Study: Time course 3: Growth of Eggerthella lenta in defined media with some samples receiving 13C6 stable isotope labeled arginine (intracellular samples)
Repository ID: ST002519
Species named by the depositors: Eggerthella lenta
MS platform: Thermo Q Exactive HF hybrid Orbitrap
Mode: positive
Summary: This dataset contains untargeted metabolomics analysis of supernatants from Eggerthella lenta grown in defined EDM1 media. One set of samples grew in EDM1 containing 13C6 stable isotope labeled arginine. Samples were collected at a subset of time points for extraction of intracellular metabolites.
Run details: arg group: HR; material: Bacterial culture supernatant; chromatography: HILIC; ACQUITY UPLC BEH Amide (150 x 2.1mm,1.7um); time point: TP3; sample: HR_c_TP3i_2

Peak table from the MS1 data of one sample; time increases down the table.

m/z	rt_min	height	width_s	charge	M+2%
107.9669	8.44	6.0e4	19	-	-
209.9461	8.44	4.7e4	13	-	-
159.9694	8.46	1.3e5	31	-	-
164.9301	8.46	4.3e4	18	-	-
90.0551	8.47	4.4e5	3	1	-
231.1109	8.47	1.2e5	3	-	-
304.8944	8.47	5.1e4	12	-	-
138.9955	8.47	4.9e4	25	-	-
196.1657	8.48	3.3e5	3	-	-
139.1231	8.48	2.4e5	46	-	-
198.1769	8.48	2.3e5	3	-	-
198.1814	8.48	1.6e5	4	-	-
223.9881	8.48	8.9e4	50	-	-
170.0965	8.48	8.3e4	72	-	-
196.1196	8.48	6.7e4	21	-	-
214.0534	8.48	5.7e4	3	-	-
200.0750	8.48	5.6e4	10	-	-
287.8890	8.48	3.9e4	9	-	-
166.0535	8.49	6.6e5	5	1	7
214.1122	8.49	2.4e5	8	-	-
188.0350	8.49	9.6e4	4	-	-
210.0175	8.49	6.2e4	3	-	-
214.1397	8.49	5.6e4	8	-	-
158.0195	8.49	4.6e4	12	-	-
78.0422	8.49	4.6e4	8	-	-
214.0431	8.50	4.7e4	9	-	-
214.2052	8.50	4.1e4	7	-	-
196.1592	8.51	2.1e5	103	-	-
214.0286	8.51	1.5e5	3	-	-
196.2207	8.51	6.5e4	39	-	-
218.1252	8.52	4.3e5	3	1	-
225.1483	8.52	2.2e5	4	-	-
198.1770	8.52	2.1e5	3	-	-
224.1457	8.52	1.9e5	3	-	-
88.0758	8.52	1.6e5	3	-	-
197.1677	8.52	8.9e4	31	-	-
252.1983	8.52	4.1e4	4	-	-
191.0410	8.53	1.3e5	4	-	-
242.0230	8.53	6.3e4	3	-	-
89.0597	8.54	5.8e4	60	-	-
196.1523	8.55	6.9e4	19	-	-
169.0586	8.58	4.4e5	3	-	-
84.0445	8.58	2.7e5	6	-	-
70.0653	8.58	2.3e5	8	1	-
92.0370	8.58	2.0e5	67	-	-
251.1752	8.58	1.9e5	4	-	-
280.0922	8.58	1.3e5	2	-	-
152.0935	8.58	1.3e5	6	-	-
152.1080	8.58	9.2e4	3	-	-
135.0668	8.58	7.0e4	3	-	-
101.0710	8.58	6.6e4	6	-	-
198.1238	8.58	5.1e4	26	-	-
203.1030	8.58	5.0e4	3	-	-
78.0423	8.58	4.7e4	4	-	-
265.0122	8.59	5.4e5	4	-	-
346.0097	8.59	1.7e5	6	-	-
83.0605	8.59	1.6e5	6	-	-
190.1192	8.59	1.6e5	3	-	-
370.0547	8.59	1.6e5	4	-	-
238.1240	8.59	1.5e5	5	-	-
369.0467	8.59	1.5e5	4	-	-
107.0470	8.59	1.1e5	4	-	-
264.0046	8.59	1.1e5	5	-	-
394.0374	8.59	9.1e4	4	-	-
196.1561	8.59	8.3e4	13	-	-
319.1324	8.59	7.9e4	2	-	-
156.0770	8.59	7.5e4	4	-	-
451.0527	8.59	7.0e4	4	-	-
181.1390	8.59	5.7e4	5	-	-
473.0342	8.59	5.6e4	4	-	-
89.1074	8.59	4.8e4	8	-	-
531.0175	8.59	4.3e4	3	-	-
263.0172	8.59	4.1e4	3	-	-
372.0553	8.60	1.3e5	4	-	-
556.0949	8.60	4.5e4	3	-	-
70.0288	8.60	4.2e4	3	-	-
198.1769	8.61	2.3e5	4	-	-
214.1192	8.61	1.6e5	4	-	-
176.1034	8.61	1.1e5	4	-	-
392.0368	8.61	9.5e4	4	-	-
215.1052	8.61	8.8e4	6	-	-
182.0928	8.61	7.4e4	4	-	-
198.1956	8.61	6.3e4	12	-	-
529.0169	8.61	6.2e4	4	-	-
365.1059	8.61	5.1e4	4	-	-
239.1860	8.61	4.2e4	3	-	-
175.1192	8.62	6.5e5	4	-	-
305.2287	8.62	3.5e5	2	-	-
286.9939	8.62	3.1e5	6	-	-
205.9748	8.62	2.0e5	6	-	-
122.0813	8.62	1.6e5	8	-	-
244.1297	8.62	1.6e5	3	-	-
239.1802	8.62	1.4e5	4	-	-
200.9965	8.62	9.2e4	7	-	-
414.0188	8.62	9.1e4	5	-	-
279.9281	8.62	7.6e4	6	-	-
391.0289	8.62	7.1e4	6	-	-
267.0124	8.62	6.9e4	6	-	-
257.9470	8.62	6.7e4	6	-	-
162.0763	8.62	5.9e4	4	-	-
